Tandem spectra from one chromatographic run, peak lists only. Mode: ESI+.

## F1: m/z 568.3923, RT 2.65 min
113.0605 <461>
271.1567 <9999>
287.2004 <2941>
331.2249 <789>
425.3307 <2684>
427.3343 <1793>

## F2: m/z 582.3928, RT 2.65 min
89.0592 <4292>
100.1109 <881>
133.0869 <1354>
191.1075 <1622>
209.1071 <1273>
337.0336 <5924>
338.0309 <3238>
393.0852 <1745>
394.0766 <1747>
469.1122 <4766>
470.1302 <5726>
525.1820 <3363>
526.1877 <9999>
564.3579 <2787>
564.8594 <4184>
564.8781 <2441>
565.3784 <3139>
573.8952 <7028>

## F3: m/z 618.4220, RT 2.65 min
165.0921 <437>
233.1842 <606>
247.2055 <1459>
355.2134 <2137>
477.3575 <9999>
537.3488 <526>
600.3787 <1319>
609.9068 <1400>
618.4153 <9882>

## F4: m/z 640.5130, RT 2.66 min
89.0628 <402>
100.1093 <593>
177.1154 <757>
233.1928 <507>
277.2162 <693>
319.2279 <339>
364.2525 <407>
449.2906 <502>
471.1304 <309>
475.3020 <413>
499.3438 <529>
583.2419 <744>
584.2507 <4147>
614.4099 <352>
622.3754 <1478>
631.9098 <357>
631.9435 <834>
640.5131 <9999>

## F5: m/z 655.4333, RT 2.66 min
525.1813 <343>
526.1855 <1031>
581.2426 <674>
582.2460 <4196>
638.3091 <9999>

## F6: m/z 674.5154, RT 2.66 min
133.0820 <436>
175.0953 <500>
184.0740 <9999>
347.2950 <352>
515.3615 <2575>
533.4152 <1309>
559.3596 <894>
656.4092 <968>
657.4565 <1453>

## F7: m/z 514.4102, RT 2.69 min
121.0673 <308>
133.0851 <464>
165.0908 <620>
177.1110 <233>
209.1189 <351>
271.1544 <226>
277.2171 <192>
291.2229 <197>
315.1788 <2842>
347.2959 <242>
371.2393 <222>
371.2567 <167>
385.2544 <2035>
427.2873 <483>
427.3099 <1235>
441.3256 <800>
497.3817 <2379>
514.4092 <9999>

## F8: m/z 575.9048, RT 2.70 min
57.0720 <1015>
87.0459 <1218>
133.0838 <3703>
165.0878 <1678>
173.0930 <917>
189.0891 <3593>
191.1046 <963>
233.1928 <3723>
247.2095 <2465>
257.1930 <1536>
277.2173 <5779>
359.2042 <990>
427.2973 <1080>
444.3331 <1102>
488.3593 <1540>
558.3731 <1235>
559.3870 <9618>
575.8973 <9999>

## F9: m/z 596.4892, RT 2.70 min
89.0604 <334>
100.1132 <508>
133.0874 <255>
175.1005 <234>
177.0934 <294>
227.1295 <200>
275.1963 <293>
341.3032 <245>
343.3137 <369>
343.3246 <410>
379.2343 <258>
449.2856 <281>
453.7964 <282>
455.3308 <754>
475.3021 <771>
570.3724 <633>
587.8881 <589>
596.4909 <9999>

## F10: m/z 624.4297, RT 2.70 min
57.0700 <59>
121.0632 <855>
131.0707 <445>
133.0894 <359>
165.0942 <300>
177.1150 <517>
277.2141 <1488>
483.4033 <342>
559.8506 <1195>
615.9286 <193>
624.4224 <9999>

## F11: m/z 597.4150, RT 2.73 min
57.0707 <361>
177.1125 <318>
215.1050 <526>
233.1885 <731>
247.1997 <376>
267.1793 <586>
275.2049 <198>
277.2128 <1394>
427.3095 <247>
444.3246 <756>
488.3427 <793>
515.3615 <271>
532.3977 <828>
576.4187 <2871>
597.4114 <9999>

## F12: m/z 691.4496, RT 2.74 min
87.0460 <60>
89.0598 <121>
133.0823 <74>
133.0913 <197>
165.0881 <110>
177.0946 <171>
184.0722 <58>
277.2226 <549>
682.9380 <670>
691.4528 <9999>

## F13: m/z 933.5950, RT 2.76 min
184.0693 <115>
277.2128 <212>
673.4858 <220>
915.5343 <385>
933.5849 <9999>

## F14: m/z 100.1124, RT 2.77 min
53.0413 <941>
55.0575 <9999>
83.0875 <7211>
100.1142 <8329>

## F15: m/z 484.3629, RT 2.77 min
73.0274 <348>
121.0640 <266>
133.0839 <120>
165.0906 <437>
177.1143 <184>
271.1578 <2193>
299.1468 <1669>
327.2166 <553>
355.1974 <130>
383.2715 <135>
383.2869 <304>
411.2802 <525>
484.3636 <9999>

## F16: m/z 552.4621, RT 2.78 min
57.0703 <61>
89.0644 <152>
100.1125 <1505>
147.0788 <326>
187.0738 <294>
356.2702 <406>
409.7702 <978>
418.7690 <330>
431.2602 <334>
543.8925 <251>
552.4635 <9999>

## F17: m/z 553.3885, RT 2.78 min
89.0601 <398>
100.1144 <281>
227.1277 <212>
233.1202 <967>
275.2037 <467>
300.2008 <488>
319.2227 <1257>
357.2806 <2394>
359.1933 <533>
383.2831 <275>
553.3821 <9999>

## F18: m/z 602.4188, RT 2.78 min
57.0724 <532>
131.0683 <430>
133.0878 <399>
147.0796 <399>
149.0943 <287>
165.0933 <302>
175.1036 <373>
177.1099 <344>
211.1304 <205>
235.1257 <540>
347.2976 <263>
389.3465 <278>
481.7787 <648>
537.8413 <2632>
585.4113 <1250>
585.4813 <853>
593.9089 <1260>
602.4172 <9999>

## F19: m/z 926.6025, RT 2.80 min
133.0860 <56>
184.0698 <55>
233.1884 <124>
257.1937 <52>
277.2159 <176>
345.2306 <91>
741.5148 <89>
866.4780 <144>
867.4662 <192>
868.5275 <288>
891.5957 <97>
926.6022 <9999>

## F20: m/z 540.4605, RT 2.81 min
88.1153 <9999>
165.0890 <3419>
184.0755 <7222>
233.1889 <5420>
277.2157 <4431>

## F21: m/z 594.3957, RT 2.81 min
57.0781 <226>
87.0461 <419>
121.0701 <164>
233.1889 <228>
271.1627 <369>
277.2141 <1245>
341.3048 <691>
383.2741 <586>
551.3560 <176>
594.3972 <9999>

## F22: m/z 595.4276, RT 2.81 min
89.0642 <299>
121.0708 <98>
131.0710 <170>
133.0905 <137>
177.1129 <277>
199.1277 <84>
233.1902 <545>
234.1976 <137>
277.2122 <198>
278.2141 <372>
283.1728 <100>
397.2567 <297>
474.8023 <195>
530.8445 <446>
530.8583 <558>
586.9070 <505>
586.9161 <288>
595.4284 <9999>

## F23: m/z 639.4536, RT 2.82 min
133.0848 <118>
165.0931 <394>
639.4588 <9999>

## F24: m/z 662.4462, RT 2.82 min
133.0872 <611>
147.0835 <243>
175.0963 <290>
177.1101 <189>
233.1925 <469>
259.2088 <345>
277.2177 <472>
283.1704 <268>
352.7272 <188>
374.7460 <359>
423.2889 <182>
546.3740 <304>
547.3589 <193>
597.8656 <245>
644.4966 <180>
645.4791 <632>
653.9399 <895>
662.4473 <9999>

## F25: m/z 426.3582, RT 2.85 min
100.1109 <1323>
133.0894 <832>
165.0850 <309>
227.1285 <5458>
227.1443 <1087>
297.2044 <1865>
339.2513 <2878>
353.2595 <678>
426.3591 <9999>

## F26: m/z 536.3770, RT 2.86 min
57.0767 <591>
117.0889 <106>
121.0624 <646>
131.0816 <224>
133.1060 <226>
147.0839 <1067>
175.0920 <129>
177.1106 <391>
177.1280 <391>
233.1804 <448>
253.1418 <622>
277.2076 <163>
277.2252 <1140>
321.2378 <701>
415.7364 <1794>
471.7976 <1274>
527.8499 <1124>
536.3704 <9999>

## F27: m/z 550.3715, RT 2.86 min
57.0737 <495>
121.0639 <144>
131.0743 <150>
159.0659 <496>
165.0868 <506>
233.1923 <1001>
392.2895 <2337>
550.3735 <9999>

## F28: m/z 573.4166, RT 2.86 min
57.0734 <324>
89.0613 <344>
133.0856 <449>
277.2047 <363>
315.1751 <290>
359.2195 <310>
361.3091 <290>
415.2506 <222>
415.2673 <266>
444.3102 <528>
452.7734 <1169>
458.3069 <233>
508.8345 <1710>
555.4402 <514>
556.4264 <1248>
564.3740 <925>
564.9066 <1239>
573.4153 <9999>

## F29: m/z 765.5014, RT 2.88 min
57.0747 <98>
87.0461 <130>
131.0667 <64>
133.0841 <150>
163.1142 <71>
165.0962 <107>
177.1055 <74>
233.1862 <113>
275.2289 <123>
277.2153 <214>
278.2155 <155>
324.1942 <67>
692.4640 <147>
756.9789 <102>
765.4949 <9999>

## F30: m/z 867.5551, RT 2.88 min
103.0372 <55>
147.0685 <148>
149.0940 <132>
165.0895 <69>
184.0698 <165>
277.2252 <450>
321.2428 <194>
807.4284 <154>
808.4434 <308>
849.4549 <158>
849.4761 <236>
849.5070 <355>
849.5295 <394>
867.5522 <9999>

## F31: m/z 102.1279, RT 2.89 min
60.0478 <3051>
60.0842 <1809>
61.0725 <148>
74.0976 <109>
102.1297 <9999>

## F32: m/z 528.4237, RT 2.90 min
121.0743 <783>
133.0857 <746>
165.0865 <653>
315.1813 <3764>
371.2398 <3259>
399.2695 <812>
399.2842 <1321>
427.2970 <420>
455.3353 <1084>
511.3907 <1725>
528.4286 <9999>

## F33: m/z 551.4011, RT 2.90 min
57.0733 <491>
89.0602 <348>
121.0641 <375>
133.0871 <537>
135.0819 <116>
147.0823 <91>
209.1155 <108>
233.1888 <93>
233.2006 <114>
277.2135 <327>
353.2163 <94>
408.7544 <101>
422.2500 <462>
430.7651 <652>
486.8225 <1787>
520.3197 <285>
542.8849 <727>
551.4013 <9999>

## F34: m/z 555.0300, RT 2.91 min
89.0622 <231>
122.0697 <135>
147.0833 <297>
173.1000 <161>
233.1897 <560>
277.2144 <814>
446.3254 <517>
555.0289 <9999>

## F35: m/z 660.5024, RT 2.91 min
89.0605 <94>
133.0866 <278>
165.0905 <126>
177.1113 <170>
209.1145 <101>
261.2161 <87>
263.1989 <315>
307.2288 <213>
361.3079 <243>
403.2263 <84>
447.2577 <344>
457.3139 <112>
501.3494 <80>
531.3531 <127>
545.3680 <1953>
643.4726 <2191>
658.4033 <83>
660.5016 <9999>

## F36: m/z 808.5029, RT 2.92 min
57.0750 <67>
88.1110 <83>
133.0855 <274>
177.1108 <295>
177.1277 <236>
184.0705 <180>
277.2151 <332>
790.4636 <249>
790.5728 <373>
791.5686 <498>
791.5970 <747>
808.5106 <9999>

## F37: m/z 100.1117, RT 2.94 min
53.0441 <327>
55.0575 <9999>
83.0881 <8183>
100.1145 <8061>

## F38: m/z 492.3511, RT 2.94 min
57.0698 <309>
133.0880 <118>
277.2275 <170>
427.7758 <845>
433.2815 <850>
475.2885 <223>
483.8414 <337>
492.3489 <9999>

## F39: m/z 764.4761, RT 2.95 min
103.0500 <62>
133.0888 <70>
147.0841 <98>
161.0450 <77>
177.1204 <188>
233.1912 <353>
235.1220 <124>
245.1938 <158>
277.2024 <67>
277.2214 <219>
321.2441 <181>
454.7720 <194>
498.7852 <135>
571.2485 <145>
635.4142 <51>
747.5511 <276>
764.4767 <9999>

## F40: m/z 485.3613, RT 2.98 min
57.0726 <683>
89.0616 <553>
100.1154 <254>
133.0882 <660>
175.1061 <253>
177.1071 <593>
261.2154 <308>
265.1686 <518>
277.2101 <212>
277.2312 <212>
356.2552 <240>
364.7299 <364>
420.7955 <1808>
468.3646 <550>
476.3047 <417>
476.8516 <278>
483.8410 <420>
485.3646 <9999>

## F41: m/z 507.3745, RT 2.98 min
57.0715 <695>
113.1322 <289>
121.0637 <174>
133.0849 <469>
147.0859 <247>
165.0936 <232>
175.0949 <179>
177.1130 <120>
177.1227 <180>
221.1392 <269>
233.1903 <207>
277.2179 <1166>
289.2535 <231>
386.7386 <1898>
442.8057 <3342>
498.8614 <909>
507.3779 <9999>

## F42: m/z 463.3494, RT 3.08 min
57.0724 <696>
133.0855 <911>
398.7778 <263>
463.3496 <9999>

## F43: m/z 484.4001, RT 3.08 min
121.0657 <753>
133.0836 <211>
165.0900 <586>
177.1181 <243>
271.1529 <4421>
327.2089 <495>
327.2275 <495>
355.2447 <1634>
369.2580 <701>
369.2799 <526>
383.2706 <1518>
443.2518 <576>
467.3703 <1550>
467.3874 <1169>
484.4008 <9999>

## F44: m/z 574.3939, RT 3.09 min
87.0462 <373>
133.0856 <720>
173.0909 <338>
177.1129 <1107>
263.0715 <648>
273.2254 <566>
277.2223 <570>
352.7335 <429>
360.2125 <1571>
361.2045 <488>
458.3152 <1991>
459.3122 <1102>
459.3307 <489>
459.3525 <367>
471.3224 <496>
557.4265 <2695>
565.8778 <1843>
574.3991 <9999>

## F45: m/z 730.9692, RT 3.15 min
57.0721 <3068>
121.0655 <5034>
133.0851 <3300>
165.0915 <4485>
175.0979 <3180>
177.1143 <5102>
191.1077 <2768>
233.1910 <9347>
234.1937 <6304>
235.2008 <3158>
277.2152 <9999>
278.2178 <8205>
279.2234 <3824>
322.2471 <3903>
323.2486 <3292>
670.5316 <8149>
721.9846 <3688>
728.6495 <4324>

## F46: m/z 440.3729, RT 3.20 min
121.0670 <2044>
165.0924 <1750>
171.0391 <972>
227.1281 <9999>
283.1854 <417>
311.2230 <437>
338.1955 <4099>
423.2828 <1019>
440.3678 <7909>

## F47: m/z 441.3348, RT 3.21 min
57.0722 <6666>
89.0667 <3123>
113.1346 <2347>
227.1229 <9977>
228.1263 <9999>
323.2261 <1984>
424.2837 <2273>

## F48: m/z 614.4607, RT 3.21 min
147.0625 <299>
233.1885 <188>
235.1215 <378>
247.2142 <290>
289.2540 <419>
291.1920 <420>
335.2185 <564>
373.1888 <951>
379.2501 <480>
427.3170 <255>
485.3106 <4389>
597.4355 <3989>
614.4654 <9999>

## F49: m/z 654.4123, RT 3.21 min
121.0629 <341>
135.0794 <240>
175.1045 <683>
233.1960 <105>
277.2188 <458>
279.2835 <460>
581.2308 <2074>
594.3312 <503>
637.2739 <695>
637.3345 <695>
654.4160 <9999>

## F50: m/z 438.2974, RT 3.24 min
113.0009 <1428>
169.0266 <6987>
421.2727 <9999>
421.2988 <376>
438.2982 <3239>

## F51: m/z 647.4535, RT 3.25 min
57.0721 <3188>
89.0612 <1855>
121.0660 <4375>
131.0702 <1579>
133.0849 <3165>
147.0809 <2041>
165.0910 <5174>
233.1912 <9999>
249.1001 <2213>
277.2178 <9704>
335.2206 <2090>
381.7336 <1927>
403.7457 <2041>
425.7607 <1912>
526.7883 <4204>
582.8408 <4761>
638.9036 <2755>
645.3705 <2374>

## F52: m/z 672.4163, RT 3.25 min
177.0906 <679>
321.2343 <1830>
431.2013 <1059>
531.4077 <9999>

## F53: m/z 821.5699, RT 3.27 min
89.0609 <427>
133.0866 <1476>
177.1124 <1201>
221.1386 <345>
259.2072 <459>
277.2166 <939>
278.2190 <495>
321.2445 <388>
389.3422 <1200>
390.3454 <1265>
579.3403 <495>
580.3375 <819>
648.4409 <427>
691.4651 <2620>
692.4673 <7584>
803.5908 <1334>
804.5922 <9999>
818.9986 <623>

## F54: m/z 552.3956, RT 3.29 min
87.0489 <1714>
104.1112 <1250>
147.0838 <1486>
165.0924 <1573>
175.0978 <3242>
233.1924 <2806>
273.2166 <3037>
273.2228 <8679>
277.2154 <4080>
427.3000 <2531>
467.3385 <2648>
471.3249 <5317>
488.3534 <2030>
532.3885 <8481>
543.8808 <9999>

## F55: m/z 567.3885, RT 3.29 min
57.0714 <255>
89.0667 <797>
121.0613 <372>
147.0778 <410>
165.0961 <579>
183.1071 <152>
233.1957 <688>
453.7421 <2158>
502.8062 <1948>
567.3914 <9999>

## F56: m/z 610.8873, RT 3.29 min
133.0932 <456>
135.0822 <459>
147.0701 <639>
147.0885 <1118>
175.0969 <174>
233.1849 <402>
247.1993 <207>
610.8840 <9999>

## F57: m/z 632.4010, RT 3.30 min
113.1316 <78>
133.0843 <340>
147.0786 <179>
233.1985 <1013>
404.2371 <148>
503.3550 <331>
517.3732 <503>
632.4022 <9999>

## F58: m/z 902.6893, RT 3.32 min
100.1126 <121>
143.1529 <603>
184.0736 <1069>
188.1229 <71>
341.3118 <191>
580.3621 <1162>
691.4695 <204>
719.4936 <277>
798.5410 <73>
803.5643 <293>
843.4529 <150>
866.5140 <304>
884.5151 <1383>
884.5458 <154>
892.4858 <309>
902.6923 <9999>

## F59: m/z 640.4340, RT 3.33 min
57.0731 <186>
121.0658 <268>
133.0875 <158>
147.0815 <160>
165.0924 <247>
175.0973 <93>
191.0999 <121>
209.1177 <125>
233.1911 <616>
235.1250 <90>
277.2181 <831>
321.2411 <156>
519.7963 <159>
555.3542 <105>
575.8572 <167>
599.3788 <106>
638.3951 <147>
640.4348 <9999>

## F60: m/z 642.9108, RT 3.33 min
57.0747 <2685>
58.0779 <1504>
87.0456 <1473>
121.0666 <8409>
122.0679 <872>
131.0681 <904>
133.0853 <1822>
147.0701 <957>
147.0830 <1436>
165.0900 <3044>
177.1095 <2101>
233.1866 <4177>
234.1936 <1813>
277.2128 <9999>
398.2675 <1576>
407.1995 <797>
553.2701 <928>
640.3873 <4494>

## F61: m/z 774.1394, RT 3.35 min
59.0665 <7930>
184.0748 <9999>

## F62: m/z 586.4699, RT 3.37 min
121.0661 <263>
133.0816 <131>
133.0899 <254>
165.0924 <333>
209.1178 <105>
263.2021 <479>
271.1569 <237>
277.2151 <179>
307.2206 <164>
315.1788 <151>
359.2057 <1268>
375.3124 <141>
415.2700 <99>
457.3197 <2927>
471.3363 <1487>
513.3796 <347>
569.4390 <1969>
586.4692 <9999>

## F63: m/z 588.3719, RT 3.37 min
57.0726 <73>
81.0324 <174>
121.0616 <319>
177.1232 <385>
277.2193 <964>
403.7576 <582>
571.4545 <1038>
586.5121 <701>
588.3786 <9999>

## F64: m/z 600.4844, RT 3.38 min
57.0730 <134>
121.0668 <182>
133.0872 <301>
177.1168 <361>
209.1197 <163>
221.1506 <132>
277.2231 <281>
321.2371 <173>
345.3207 <149>
359.2082 <1550>
389.3412 <374>
415.2748 <538>
457.3237 <172>
471.3349 <2389>
527.3878 <277>
527.4196 <222>
583.4574 <2910>
600.4847 <9999>

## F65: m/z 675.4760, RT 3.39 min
131.0719 <1146>
277.2169 <9999>
534.4073 <2314>

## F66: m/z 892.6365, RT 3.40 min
73.0306 <58>
184.0737 <68>
205.1049 <107>
389.3550 <147>
847.6310 <145>
892.6362 <9999>

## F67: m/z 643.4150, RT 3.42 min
57.0762 <122>
119.0508 <117>
121.0636 <414>
133.0870 <62>
165.0909 <138>
177.1003 <286>
233.1927 <575>
277.2208 <269>
403.2276 <432>
403.2417 <324>
515.3467 <244>
515.3669 <488>
627.4865 <1077>
634.3928 <135>
643.4167 <9999>

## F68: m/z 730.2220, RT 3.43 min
59.0646 <9999>
89.0616 <1430>
165.0909 <1948>
177.1125 <3026>
184.0733 <4114>
671.5207 <7853>

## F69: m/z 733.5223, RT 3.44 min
89.0614 <468>
133.0867 <1427>
165.0915 <413>
177.1128 <1130>
221.1399 <401>
277.2173 <1079>
278.2219 <840>
321.2417 <460>
389.3428 <763>
390.3465 <929>
491.2863 <1458>
492.2892 <1427>
603.4108 <5025>
604.4140 <9999>
715.5359 <1739>
716.5386 <9378>
731.2304 <447>

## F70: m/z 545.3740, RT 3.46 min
183.1100 <491>
233.1828 <277>
277.2230 <755>
424.7306 <934>
480.7997 <597>
545.3695 <9999>

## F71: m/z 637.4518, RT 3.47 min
100.1151 <1056>
637.4554 <9999>

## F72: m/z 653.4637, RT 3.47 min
133.0876 <285>
389.3564 <244>
653.4605 <9999>

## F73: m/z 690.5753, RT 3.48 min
89.0605 <435>
133.0872 <1207>
165.0914 <479>
177.1139 <742>
178.1169 <385>
277.2173 <778>
278.2190 <867>
279.2232 <475>
390.3405 <499>
391.3479 <448>
447.2596 <622>
448.2640 <1697>
449.2677 <2258>
559.3804 <654>
560.3862 <4904>
561.3908 <9999>
672.5159 <688>
673.5161 <8097>

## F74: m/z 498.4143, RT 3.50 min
89.0630 <820>
119.0539 <237>
165.0897 <629>
257.1405 <697>
271.1575 <2990>
316.9068 <1161>
369.2708 <4550>
372.9687 <1365>
383.2746 <2978>
481.3885 <4001>
498.4198 <9999>

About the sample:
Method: positive mode
Run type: pooled QC
Data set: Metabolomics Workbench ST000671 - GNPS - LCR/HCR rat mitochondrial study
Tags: Metabolomics Workbench, ST000671, MS analysis
MassIVE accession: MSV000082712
